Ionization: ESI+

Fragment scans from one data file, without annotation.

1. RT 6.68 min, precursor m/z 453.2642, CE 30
m/z & Intensität \\
96.8648 & 39 \\
123.0441 & 48 \\
171.0796 & 52 \\
255.8674 & 49 \\
265.1590 & 100 \\
289.1596 & 62 \\

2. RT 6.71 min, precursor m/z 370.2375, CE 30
m/z & Intensität \\
80.0271 & 43 \\
88.0294 & 42 \\
96.9930 & 100 \\
125.9184 & 37 \\
210.0884 & 77 \\
253.0380 & 39 \\

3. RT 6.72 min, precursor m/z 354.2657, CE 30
m/z & Intensität \\
60.0186 & 5 \\
60.0213 & 3 \\
81.0194 & 43 \\
94.0271 & 6 \\
96.8624 & 3 \\
96.8676 & 2 \\
108.0427 & 4 \\
113.0493 & 1 \\
122.0583 & 2 \\
136.0738 & 3 \\
151.0974 & 2 \\
165.1128 & 27 \\
180.0999 & 10 \\
194.1157 & 100 \\
194.1418 & 2 \\
214.1394 & 2 \\
224.1267 & 8 \\
299.0475 & 2 \\
326.2567 & 2 \\

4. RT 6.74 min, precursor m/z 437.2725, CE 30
m/z & Intensität \\
60.8872 & 2 \\
69.0344 & 2 \\
81.0706 & 3 \\
95.0863 & 2 \\
96.8637 & 2 \\
107.0860 & 4 \\
109.1015 & 3 \\
121.0652 & 5 \\
121.1017 & 2 \\
123.0444 & 2 \\
131.0854 & 2 \\
133.1013 & 3 \\
135.0807 & 11 \\
145.1010 & 4 \\
147.0808 & 2 \\
147.1167 & 2 \\
155.0856 & 18 \\
159.0806 & 2 \\
159.1170 & 5 \\
167.0858 & 4 \\
171.0806 & 21 \\
173.0964 & 5 \\
173.1327 & 2 \\
181.1020 & 2 \\
185.0958 & 2 \\
193.1014 & 3 \\
197.0964 & 1 \\
207.1171 & 2 \\
211.1119 & 1 \\
225.1274 & 2 \\
249.1639 & 13 \\
265.1586 & 5 \\
267.1449 & 2 \\
267.1745 & 100 \\
267.2041 & 3 \\
401.2474 & 2 \\

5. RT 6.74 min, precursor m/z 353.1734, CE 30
m/z & Intensität \\
58.0759 & 2 \\
60.9629 & 2 \\
61.0417 & 3 \\
61.0755 & 3 \\
61.0885 & 3 \\
64.9261 & 2 \\
67.0848 & 2 \\
67.9844 & 2 \\
80.9485 & 3 \\
90.9773 & 3 \\
96.8660 & 7 \\
106.1356 & 3 \\
144.8747 & 2 \\
157.9834 & 2 \\
160.8508 & 2 \\
165.0647 & 2 \\
181.1041 & 2 \\
197.8053 & 2 \\
197.9166 & 2 \\
199.0702 & 2 \\
208.1955 & 2 \\
209.0963 & 2 \\
217.9655 & 2 \\
232.7383 & 2 \\
238.9704 & 2 \\
252.1608 & 2 \\
258.7548 & 2 \\
260.8302 & 2 \\
304.3753 & 2 \\
309.3334 & 2 \\
310.1295 & 2 \\
313.3530 & 2 \\
313.9516 & 2 \\
330.6834 & 2 \\
336.9184 & 2 \\
353.1729 & 100 \\

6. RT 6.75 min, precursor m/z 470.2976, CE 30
m/z & Intensität \\
60.8906 & 40 \\
79.1097 & 31 \\
79.9880 & 33 \\
101.1067 & 28 \\
105.0705 & 33 \\
109.1022 & 31 \\
120.0130 & 33 \\
125.0603 & 38 \\
171.0800 & 36 \\
175.8382 & 34 \\
190.9564 & 28 \\
263.1436 & 100 \\
264.7917 & 27 \\
265.1580 & 31 \\
269.7920 & 27 \\
289.1586 & 37 \\
417.2428 & 36 \\

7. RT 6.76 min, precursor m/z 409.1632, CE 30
m/z & Intensität \\
82.9597 & 6 \\
89.0602 & 7 \\
96.8631 & 13 \\
96.8690 & 11 \\
147.8948 & 7 \\
154.9903 & 6 \\
205.8085 & 6 \\
308.3418 & 7 \\
350.3090 & 7 \\
409.1630 & 100 \\

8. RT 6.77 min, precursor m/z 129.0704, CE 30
m/z & Intensität \\
59.0770 & 2 \\
72.9176 & 2 \\
73.9774 & 2 \\
80.9923 & 2 \\
88.9509 & 2 \\
91.0911 & 2 \\
96.8662 & 7 \\
103.0547 & 2 \\
108.8903 & 2 \\
113.9895 & 2 \\
118.9223 & 2 \\
129.0704 & 100 \\

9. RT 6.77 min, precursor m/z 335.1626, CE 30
m/z & Intensität \\
55.0551 & 2 \\
57.9984 & 2 \\
60.0330 & 6 \\
60.0737 & 5 \\
60.8873 & 3 \\
61.0922 & 2 \\
79.0257 & 2 \\
83.0081 & 2 \\
90.9776 & 3 \\
96.8650 & 7 \\
120.8574 & 2 \\
125.1484 & 2 \\
128.0925 & 2 \\
131.1150 & 2 \\
159.1642 & 2 \\
163.1208 & 2 \\
172.1328 & 2 \\
172.8870 & 2 \\
174.9155 & 2 \\
186.0980 & 2 \\
203.9021 & 2 \\
204.7878 & 2 \\
236.8895 & 2 \\
237.2712 & 2 \\
252.2377 & 2 \\
260.8199 & 2 \\
276.9847 & 2 \\
290.2185 & 2 \\
291.7684 & 2 \\
300.2723 & 2 \\
303.3702 & 2 \\
306.8048 & 2 \\
311.9731 & 2 \\
320.3513 & 2 \\
330.1129 & 2 \\
335.1622 & 100 \\

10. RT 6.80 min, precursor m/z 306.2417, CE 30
m/z & Intensität \\
62.9309 & 3 \\
73.0656 & 7 \\
90.9774 & 9 \\
107.9674 & 5 \\
112.9915 & 2 \\
116.0053 & 3 \\
306.2409 & 100 \\

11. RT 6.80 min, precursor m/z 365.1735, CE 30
m/z & Intensität \\
52.0119 & 4 \\
52.0448 & 4 \\
54.0677 & 4 \\
60.9809 & 4 \\
61.0231 & 9 \\
61.0684 & 8 \\
64.9673 & 4 \\
73.9822 & 4 \\
74.8840 & 4 \\
77.9330 & 4 \\
80.9485 & 4 \\
84.9347 & 4 \\
89.0679 & 4 \\
94.8941 & 4 \\
96.8639 & 5 \\
97.0941 & 3 \\
100.8646 & 4 \\
122.1401 & 5 \\
123.9400 & 4 \\
135.0897 & 3 \\
161.9082 & 4 \\
185.0426 & 5 \\
185.8869 & 4 \\
203.0528 & 14 \\
238.9430 & 4 \\
254.1311 & 5 \\
262.8479 & 4 \\
292.7206 & 4 \\
299.1810 & 4 \\
305.1544 & 5 \\
305.9978 & 4 \\
307.3822 & 4 \\
310.1983 & 4 \\
328.9090 & 4 \\
341.4232 & 4 \\
365.1730 & 100 \\

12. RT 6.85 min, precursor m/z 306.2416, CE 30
m/z & Intensität \\
59.9201 & 2 \\
61.0915 & 4 \\
90.9773 & 11 \\
96.8640 & 2 \\
107.9675 & 6 \\
119.9639 & 2 \\
153.9908 & 2 \\
256.2339 & 2 \\
306.2408 & 100 \\

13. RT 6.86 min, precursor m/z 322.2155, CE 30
m/z & Intensität \\
59.9890 & 100 \\
78.0701 & 21 \\
92.9186 & 22 \\
96.8664 & 53 \\
114.1135 & 23 \\
117.9825 & 22 \\
154.0487 & 27 \\

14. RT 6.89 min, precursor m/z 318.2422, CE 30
m/z & Intensität \\
50.9115 & 1 \\
55.9991 & 1 \\
59.0441 & 1 \\
59.9355 & 2 \\
66.8928 & 1 \\
66.9254 & 1 \\
71.9495 & 1 \\
78.0092 & 1 \\
79.0307 & 1 \\
80.9263 & 1 \\
82.0974 & 1 \\
96.8653 & 2 \\
97.0640 & 1 \\
98.9803 & 1 \\
112.0609 & 1 \\
122.9774 & 1 \\
136.0652 & 1 \\
136.9526 & 1 \\
144.8484 & 1 \\
165.0944 & 1 \\
166.2023 & 1 \\
172.0413 & 1 \\
188.0525 & 1 \\
199.1333 & 1 \\
213.0811 & 1 \\
215.2019 & 1 \\
222.2698 & 1 \\
229.9443 & 1 \\
233.2431 & 1 \\
238.8122 & 1 \\
247.9305 & 1 \\
312.1591 & 1 \\
318.2411 & 100 \\

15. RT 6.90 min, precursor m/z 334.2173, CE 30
m/z & Intensität \\
60.0474 & 9 \\
62.9317 & 7 \\
68.9827 & 6 \\
81.0195 & 39 \\
94.0271 & 27 \\
96.8650 & 7 \\
108.0429 & 8 \\
120.1155 & 7 \\
150.0891 & 10 \\
153.1604 & 6 \\
164.1052 & 8 \\
178.9907 & 7 \\
185.1181 & 7 \\
215.1284 & 21 \\
217.8024 & 7 \\
220.1313 & 100 \\
234.1472 & 32 \\
248.1631 & 8 \\
260.1626 & 61 \\
272.1405 & 6 \\
274.1780 & 34 \\
276.8448 & 6 \\
288.1939 & 44 \\
298.0975 & 7 \\
302.2094 & 12 \\
316.2258 & 15 \\
324.3312 & 8 \\
326.9060 & 7 \\

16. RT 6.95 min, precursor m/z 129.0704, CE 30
m/z & Intensität \\
53.0628 & 1 \\
53.9033 & 1 \\
54.9608 & 1 \\
56.0054 & 2 \\
59.9880 & 3 \\
60.0664 & 4 \\
60.8952 & 3 \\
61.0228 & 3 \\
72.0425 & 1 \\
75.0917 & 1 \\
87.0916 & 2 \\
88.1007 & 1 \\
90.0945 & 1 \\
95.0965 & 1 \\
96.8650 & 3 \\
101.0708 & 1 \\
103.0551 & 2 \\
120.9849 & 2 \\
127.0545 & 2 \\
129.0704 & 100 \\

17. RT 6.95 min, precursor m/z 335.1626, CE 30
m/z & Intensität \\
56.9053 & 1 \\
57.0731 & 1 \\
60.0444 & 3 \\
61.0665 & 2 \\
61.0780 & 1 \\
61.9348 & 1 \\
68.9173 & 1 \\
70.9205 & 1 \\
78.1078 & 1 \\
80.8861 & 1 \\
81.0193 & 1 \\
88.0678 & 1 \\
90.9774 & 1 \\
96.8621 & 1 \\
96.8662 & 2 \\
100.1367 & 1 \\
113.0899 & 1 \\
135.0139 & 1 \\
135.8654 & 1 \\
152.1674 & 1 \\
173.0578 & 1 \\
184.9975 & 1 \\
214.0401 & 1 \\
221.0696 & 1 \\
221.1345 & 2 \\
228.0177 & 1 \\
228.9182 & 1 \\
239.9663 & 1 \\
257.7596 & 1 \\
261.1447 & 1 \\
275.1803 & 2 \\
290.0393 & 1 \\
310.3757 & 1 \\
314.9891 & 1 \\
322.6701 & 1 \\
335.1622 & 100 \\

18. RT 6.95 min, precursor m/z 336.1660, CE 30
m/z & Intensität \\
135.1598 & 11 \\
223.2087 & 12 \\
336.1640 & 100 \\

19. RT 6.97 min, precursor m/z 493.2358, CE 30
m/z & Intensität \\
51.0205 & 77 \\
82.9117 & 91 \\
90.9775 & 89 \\
123.8837 & 73 \\
171.1038 & 76 \\
178.1199 & 88 \\
197.1021 & 80 \\
227.1540 & 81 \\
237.9013 & 100 \\
266.2278 & 92 \\
306.0590 & 88 \\

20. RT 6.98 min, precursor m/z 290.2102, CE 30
m/z & Intensität \\
54.9336 & 3 \\
65.0112 & 4 \\
86.0731 & 3 \\
106.1257 & 3 \\
124.0875 & 7 \\
290.2094 & 100 \\

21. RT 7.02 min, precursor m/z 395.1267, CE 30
m/z & Intensität \\
56.8898 & 53 \\
57.0888 & 56 \\
66.0397 & 56 \\
70.0859 & 50 \\
84.1015 & 40 \\
96.8651 & 100 \\
108.9946 & 46 \\
109.1253 & 46 \\
123.8915 & 43 \\
140.8235 & 49 \\
155.0132 & 49 \\
167.8076 & 55 \\
182.2084 & 49 \\
203.9567 & 55 \\
209.8410 & 50 \\
218.8005 & 46 \\
236.8001 & 49 \\
239.2343 & 49 \\
258.2271 & 46 \\
296.6933 & 50 \\
340.6774 & 56 \\
370.9807 & 57 \\
391.7403 & 57 \\
392.9916 & 54 \\

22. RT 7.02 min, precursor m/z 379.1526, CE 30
m/z & Intensität \\
57.0007 & 5 \\
60.8911 & 7 \\
67.0377 & 4 \\
73.0657 & 12 \\
75.0807 & 5 \\
80.9488 & 6 \\
84.8918 & 5 \\
90.9775 & 5 \\
96.8620 & 11 \\
96.8665 & 12 \\
97.8634 & 5 \\
106.9509 & 6 \\
135.8545 & 6 \\
168.8801 & 5 \\
233.2729 & 5 \\
258.3090 & 5 \\
272.8323 & 5 \\
275.7384 & 5 \\
296.2769 & 5 \\
298.8460 & 5 \\
308.1008 & 5 \\
310.3849 & 5 \\
328.0784 & 5 \\
344.0119 & 7 \\
379.1520 & 100 \\

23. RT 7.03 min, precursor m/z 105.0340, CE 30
m/z & Intensität \\
53.0395 & 52 \\
59.9374 & 21 \\
95.0498 & 100 \\
96.8658 & 18 \\
105.0339 & 92 \\

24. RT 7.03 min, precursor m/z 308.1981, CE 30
m/z & Intensität \\
57.3784 & 67 \\
61.5891 & 100 \\
67.6698 & 59 \\
69.2914 & 59 \\
75.1702 & 78 \\
157.3308 & 64 \\
196.0857 & 73 \\
245.1904 & 90 \\

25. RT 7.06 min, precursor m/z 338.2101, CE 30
m/z & Intensität \\
56.9788 & 28 \\
67.8853 & 27 \\
167.9205 & 28 \\
184.8887 & 31 \\
296.1514 & 100 \\

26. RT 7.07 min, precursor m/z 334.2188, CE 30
m/z & Intensität \\
50.9979 & 9 \\
81.0194 & 60 \\
94.0271 & 62 \\
108.0267 & 11 \\
108.0427 & 26 \\
191.8930 & 10 \\
206.1158 & 47 \\
208.1314 & 14 \\
215.1288 & 13 \\
220.1312 & 100 \\
230.8167 & 10 \\
234.1465 & 20 \\
246.1472 & 84 \\
260.1638 & 17 \\
274.1787 & 13 \\
288.1944 & 44 \\
302.2094 & 15 \\
316.2237 & 12 \\
329.1482 & 12 \\

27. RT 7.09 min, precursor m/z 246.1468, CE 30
m/z & Intensität \\
60.0615 & 10 \\
96.8669 & 5 \\
246.1471 & 100 \\

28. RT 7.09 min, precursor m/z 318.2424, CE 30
m/z & Intensität \\
136.9880 & 1 \\
199.1338 & 2 \\
300.2317 & 4 \\
318.2412 & 100 \\

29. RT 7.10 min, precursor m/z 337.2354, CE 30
m/z & Intensität \\
57.9898 & 73 \\
63.0128 & 76 \\
69.0341 & 70 \\
84.0681 & 77 \\
92.0377 & 72 \\
96.8628 & 82 \\
159.0423 & 71 \\
184.8896 & 88 \\
200.8629 & 96 \\
261.9583 & 71 \\
299.0723 & 70 \\
337.2350 & 100 \\

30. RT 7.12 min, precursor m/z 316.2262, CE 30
m/z & Intensität \\
56.9970 & 1 \\
60.0144 & 3 \\
71.0312 & 1 \\
75.9230 & 1 \\
84.0671 & 1 \\
91.1272 & 1 \\
96.8649 & 2 \\
110.1190 & 1 \\
129.1566 & 1 \\
149.0599 & 1 \\
150.0638 & 1 \\
165.2157 & 1 \\
201.2575 & 1 \\
217.0489 & 1 \\
255.7969 & 1 \\
260.9375 & 1 \\
277.0956 & 1 \\
294.3327 & 1 \\
295.1331 & 1 \\
316.2255 & 100 \\

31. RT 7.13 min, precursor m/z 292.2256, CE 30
m/z & Intensität \\
60.0164 & 7 \\
87.8785 & 2 \\
90.9773 & 2 \\
96.8648 & 4 \\
125.0976 & 2 \\
275.1999 & 3 \\
292.2255 & 100 \\

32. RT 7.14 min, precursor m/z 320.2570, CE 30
m/z & Intensität \\
96.8640 & 1 \\
320.2568 & 100 \\

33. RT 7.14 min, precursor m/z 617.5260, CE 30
m/z & Intensität \\
96.8647 & 2 \\
320.2568 & 100 \\

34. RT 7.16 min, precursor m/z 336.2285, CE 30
m/z & Intensität \\
61.0220 & 63 \\
62.9000 & 63 \\
80.9488 & 62 \\
91.0033 & 56 \\
95.9827 & 80 \\
96.8654 & 100 \\
101.9867 & 52 \\
139.0891 & 55 \\
210.2061 & 59 \\
221.8900 & 53 \\
265.3028 & 52 \\
311.8923 & 57 \\
311.9276 & 67 \\

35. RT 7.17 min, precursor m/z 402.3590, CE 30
m/z & Intensität \\
283.2637 & 100 \\
402.3585 & 8 \\

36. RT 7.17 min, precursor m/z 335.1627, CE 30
m/z & Intensität \\
50.0075 & 4 \\
52.9734 & 4 \\
59.0573 & 4 \\
59.9321 & 14 \\
61.0246 & 7 \\
61.0755 & 7 \\
65.0863 & 4 \\
70.0783 & 4 \\
71.0861 & 4 \\
73.0642 & 4 \\
74.0518 & 4 \\
81.9826 & 4 \\
90.9774 & 5 \\
92.0711 & 4 \\
96.1173 & 4 \\
96.8651 & 11 \\
97.9703 & 4 \\
110.9213 & 4 \\
114.0191 & 4 \\
154.1683 & 4 \\
165.1626 & 5 \\
173.0608 & 4 \\
180.9112 & 4 \\
184.1333 & 4 \\
191.8423 & 5 \\
196.1473 & 4 \\
212.8057 & 5 \\
213.0928 & 4 \\
236.9343 & 4 \\
252.9081 & 4 \\
261.9052 & 4 \\
277.0026 & 4 \\
284.7700 & 4 \\
306.3086 & 4 \\
330.6523 & 4 \\
335.1621 & 100 \\

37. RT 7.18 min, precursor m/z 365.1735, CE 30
m/z & Intensität \\
60.9034 & 7 \\
60.9807 & 5 \\
81.1077 & 4 \\
90.9278 & 4 \\
90.9773 & 9 \\
96.8648 & 8 \\
121.1056 & 4 \\
157.9995 & 5 \\
161.9436 & 5 \\
165.1674 & 4 \\
175.9540 & 4 \\
181.9697 & 5 \\
185.0424 & 7 \\
194.0491 & 4 \\
203.0529 & 13 \\
203.8714 & 4 \\
207.9597 & 5 \\
209.0752 & 4 \\
224.7883 & 5 \\
225.0469 & 5 \\
232.2260 & 5 \\
237.7903 & 5 \\
238.2250 & 5 \\
251.8432 & 5 \\
260.9315 & 4 \\
283.7751 & 5 \\
310.1673 & 5 \\
311.2316 & 4 \\
312.8829 & 4 \\
313.3314 & 4 \\
333.8351 & 4 \\
344.3018 & 4 \\
356.1977 & 4 \\
356.7940 & 5 \\
363.3084 & 4 \\
365.1730 & 100 \\

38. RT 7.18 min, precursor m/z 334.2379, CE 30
m/z & Intensität \\
59.9936 & 2 \\
81.0193 & 1 \\
96.8649 & 1 \\
176.7896 & 1 \\
180.0998 & 1 \\
194.1153 & 1 \\
206.1162 & 1 \\
207.1148 & 1 \\
222.1109 & 1 \\
334.2360 & 100 \\

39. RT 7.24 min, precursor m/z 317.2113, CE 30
m/z & Intensität \\
50.0441 & 44 \\
70.0061 & 41 \\
96.8640 & 45 \\
107.0202 & 44 \\
148.0654 & 45 \\
157.0091 & 49 \\
217.1818 & 52 \\
281.9862 & 45 \\
317.2075 & 100 \\

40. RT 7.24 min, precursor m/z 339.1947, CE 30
m/z & Intensität \\
55.0100 & 4 \\
62.9826 & 19 \\
77.0963 & 3 \\
81.0400 & 3 \\
96.8656 & 6 \\
111.1497 & 3 \\
116.8375 & 3 \\
182.9173 & 4 \\
192.8635 & 4 \\
199.7867 & 3 \\
229.1183 & 10 \\
245.8246 & 3 \\
261.9136 & 3 \\
289.7307 & 4 \\
291.0186 & 3 \\
303.2295 & 3 \\
310.1324 & 4 \\
321.1798 & 19 \\
339.1908 & 100 \\
